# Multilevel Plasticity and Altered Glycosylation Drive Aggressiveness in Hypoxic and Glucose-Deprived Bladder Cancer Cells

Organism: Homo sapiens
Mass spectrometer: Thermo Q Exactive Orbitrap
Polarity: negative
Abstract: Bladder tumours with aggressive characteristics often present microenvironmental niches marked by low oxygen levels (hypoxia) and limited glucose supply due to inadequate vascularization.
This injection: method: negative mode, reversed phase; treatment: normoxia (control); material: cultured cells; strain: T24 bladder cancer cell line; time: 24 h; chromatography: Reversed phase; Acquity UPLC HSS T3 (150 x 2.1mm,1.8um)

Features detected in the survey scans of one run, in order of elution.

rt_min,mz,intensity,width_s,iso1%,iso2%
7.49,338.8956,1.2e5,115,-,-
7.49,422.2692,8.3e4,16,-,-
7.49,159.9816,7.1e4,66,-,-
7.51,452.2800,5.4e5,7,31,-
7.51,174.9480,1.2e5,73,-,-
7.51,164.8740,7.7e4,69,-,-
7.51,159.0658,6.3e4,162,-,-
7.51,194.9564,5.4e4,13,-,-
7.51,353.8956,5.1e4,42,-,-
7.51,438.8580,5.0e4,11,-,-
7.51,128.0346,4.7e4,50,-,-
7.54,294.8868,2.5e5,177,-,-
7.54,154.8978,1.5e5,196,-,-
7.54,174.9681,8.1e4,33,-,-
7.54,176.9689,7.8e4,172,-,-
7.54,75.0076,5.9e4,130,-,-
7.54,233.8086,5.8e4,20,-,-
7.54,320.9033,5.4e4,34,-,-
7.56,552.3328,3.3e5,7,-,-
7.56,112.9865,9.9e4,17,-,-
7.56,187.8744,8.0e4,62,-,-
7.56,405.8657,6.1e4,22,-,-
7.56,146.0241,5.4e4,22,-,-
7.58,557.3227,2.5e5,7,-,-
7.58,530.3039,2.0e5,5,-,-
7.58,389.8930,7.8e4,74,-,-
7.58,171.0659,6.5e4,233,-,-
7.58,440.8168,6.0e4,17,-,-
7.58,180.8618,5.4e4,15,-,-
7.58,160.8347,5.1e4,50,-,-
7.58,208.9537,5.0e4,37,-,-
7.58,160.9823,4.6e4,24,-,-
7.60,362.8745,4.4e4,29,-,-
7.62,526.2957,6.6e5,5,33,-
7.62,323.2239,2.3e5,7,-,-
7.62,369.8728,1.2e5,95,-,-
7.62,317.2134,6.8e4,5,-,-
7.62,267.8751,5.9e4,12,-,-
7.65,452.3159,2.1e5,11,27,-
7.65,310.9321,7.8e4,140,-,-
7.65,129.0186,5.7e4,46,-,-
7.65,211.8678,4.7e4,13,-,-
7.67,317.8315,7.4e4,98,-,-
7.69,185.8453,5.7e5,107,-,-
7.69,172.8298,4.9e5,156,-,-
7.69,321.9055,4.7e5,115,-,-
7.69,245.9849,4.0e5,103,-,-
7.69,219.8457,1.9e5,168,-,-
7.69,614.3488,1.6e5,5,-,-
7.69,311.8772,9.2e4,118,-,-
7.69,193.8394,9.1e4,106,-,-
7.69,305.9186,8.9e4,95,-,-
7.69,221.0822,6.2e4,38,-,-
7.69,795.5536,5.2e4,11,-,-
7.69,249.9055,5.2e4,15,-,-
7.69,130.0502,4.9e4,128,-,-
7.71,97.0109,1.8e5,452,-,-
7.73,168.8359,6.5e5,144,-,-
7.73,208.9611,2.0e5,201,-,-
7.73,138.8595,1.4e5,241,-,-
7.73,263.1662,1.1e5,5,-,-
7.73,293.2132,1.1e5,5,-,-
7.73,212.9164,5.0e4,9,-,-
7.73,160.8486,4.9e4,30,-,-
7.73,200.9047,4.8e4,8,-,-
7.73,192.9287,4.7e4,16,-,-
7.76,338.9200,1.2e5,123,-,-
7.76,156.8950,1.2e5,195,-,-
7.76,191.8428,7.5e4,117,-,-
7.76,189.8509,5.8e4,11,-,-
7.76,274.9101,4.9e4,21,-,-
7.78,502.2958,1.4e5,7,-,-
7.78,180.9233,1.1e5,139,-,-
7.78,183.0550,5.2e4,11,-,-
7.78,113.0169,4.7e4,11,-,-
7.78,157.0113,4.7e4,27,-,-
7.80,185.1181,5.8e4,141,-,-
7.82,182.9743,4.9e4,24,-,-
7.82,117.0188,4.9e4,41,-,-
7.82,185.0816,4.8e4,155,-,-
7.82,138.9288,4.7e4,19,-,-
7.84,670.2915,3.6e5,8,33,-
7.84,608.3208,3.0e5,5,25,-
7.84,480.3115,2.2e5,7,-,-
7.84,686.2645,9.9e4,5,-,-
7.84,654.3131,9.9e4,5,-,-
7.84,687.2828,8.9e4,5,-,-
7.84,640.2585,8.6e4,5,-,-
7.84,183.0043,8.4e4,121,-,-
7.84,114.0011,7.8e4,190,-,-
7.84,164.0713,4.6e4,124,-,-
7.87,158.8463,4.6e5,116,-,-
7.87,165.9395,1.1e5,207,-,-
7.87,553.3643,9.8e4,7,-,-
7.89,257.2130,7.3e4,9,-,-
7.89,122.9748,5.0e4,19,-,-
7.91,255.1973,1.0e5,24,-,-
7.93,271.2288,5.4e5,21,20,-
7.93,112.9883,8.1e4,13,-,-
7.93,788.5483,7.1e4,114,-,-
7.96,583.3386,3.1e5,7,28,-
7.96,556.3196,2.3e5,7,-,-
7.96,696.3069,1.1e5,5,-,-
7.96,174.9657,8.1e4,65,-,-
7.96,226.9094,6.0e4,54,-,-
7.96,310.9033,4.7e4,64,-,-
7.98,171.8707,1.2e5,148,-,-
7.98,210.9924,4.8e4,35,-,-
7.98,162.8458,4.6e4,8,-,-
8.00,451.1527,6.9e5,7,23,-
8.00,343.2290,3.9e5,5,-,-
8.00,502.1502,1.1e5,8,-,-
8.00,181.8528,6.2e4,79,-,-
8.00,495.3219,5.6e4,11,-,-
8.00,160.9822,5.0e4,15,-,-
8.02,163.8391,1.9e5,97,-,-
8.02,122.0320,5.6e4,89,-,-
8.02,200.9047,5.4e4,11,-,-
8.02,173.8855,5.0e4,15,-,-
8.04,478.3314,4.7e5,15,30,-
8.04,165.0405,6.3e4,82,-,-
8.07,747.5692,3.5e5,132,-,-
8.07,243.1607,1.9e5,9,-,-
8.07,315.8345,1.1e5,103,-,-
8.07,112.9882,9.8e4,11,-,-
8.07,750.5320,7.3e4,115,-,-
8.09,221.1550,4.3e5,5,-,-
8.09,178.8150,4.6e4,29,-,-
8.11,608.2543,2.4e5,7,-,-
8.11,315.1137,1.9e5,9,-,-
8.11,546.2839,1.9e5,7,-,-
8.11,185.1545,1.6e5,7,-,-
8.11,749.5375,5.7e4,70,-,-
8.13,319.2289,7.0e5,7,23,-
8.13,566.2436,2.4e5,7,-,-
8.13,504.2728,1.9e5,7,-,-
8.13,722.5168,1.0e5,114,-,-
8.13,311.2241,5.9e4,9,-,-
8.13,299.1985,4.4e4,70,-,-
8.15,243.1971,2.0e5,7,-,-
8.15,127.8805,8.0e4,142,-,-
8.15,267.1974,4.4e4,11,-,-
8.18,556.3195,6.9e5,7,29,30
8.18,696.3072,2.9e5,7,28,-
8.18,634.3362,2.3e5,7,-,-
8.18,506.3263,1.4e5,7,-,-
8.18,711.2830,7.0e4,5,-,-
8.18,466.2955,6.9e4,7,-,-
8.18,466.3316,6.4e4,17,-,-
8.18,344.2324,6.1e4,8,-,-
8.18,713.2980,5.5e4,5,-,-
8.18,112.9804,5.5e4,48,-,-
8.20,543.3437,8.8e4,7,-,-
8.20,516.3245,6.4e4,5,-,-
8.22,129.9751,3.5e5,473,-,-
8.22,169.8736,1.6e5,114,-,-
8.22,182.9799,9.4e4,50,-,-
8.22,344.9580,5.2e4,130,-,-
8.24,205.8398,1.6e5,68,-,-
8.24,182.9957,6.7e4,75,-,-
8.27,561.3300,3.4e5,5,-,-
8.27,528.3115,2.2e5,5,-,-
8.27,197.8079,1.8e5,33,-,-
8.27,716.5268,1.3e5,99,50,-
8.27,259.8170,1.1e5,63,-,-
8.27,209.8339,6.5e4,49,-,-
8.29,554.3481,1.1e5,11,-,-
8.29,766.5451,7.1e4,83,-,-
8.29,226.9096,4.8e4,27,-,-
8.29,449.8488,4.4e4,17,-,-
8.31,295.1309,3.4e5,5,-,-
8.31,257.8200,3.3e5,65,-,-
8.31,125.8834,1.2e5,98,-,-
8.31,541.3276,1.1e5,9,-,-
8.31,514.3086,6.9e4,8,-,-
8.31,174.9638,6.4e4,35,-,-
8.33,255.8229,3.3e5,65,-,-
8.33,195.8108,1.5e5,29,-,-
8.33,748.5312,9.4e4,108,-,-
8.33,199.8050,9.4e4,33,-,-
8.33,177.8444,4.4e4,11,-,-
8.38,319.2290,3.1e5,5,-,-
8.38,247.1710,8.2e4,24,-,-
8.38,146.9177,5.1e4,43,-,-
8.38,249.9056,4.8e4,50,-,-
8.40,166.9933,1.8e5,187,-,-
8.40,466.2955,1.7e5,7,-,-
8.40,537.3694,1.2e5,9,-,-
8.40,474.9650,1.0e5,12,-,-
8.40,291.1613,8.8e4,7,-,-
8.40,280.9839,5.1e4,13,-,-
8.42,146.9612,4.9e5,9,-,-
8.42,183.9918,4.2e5,183,-,-
8.42,416.3398,1.1e5,5,-,-
8.42,130.9566,4.7e4,104,-,-
8.42,221.0824,4.5e4,91,-,-
8.44,161.8419,3.3e5,90,-,-
8.44,126.9044,7.7e4,91,-,-
8.44,183.1025,5.3e4,104,-,-
8.44,173.8856,4.9e4,50,-,-
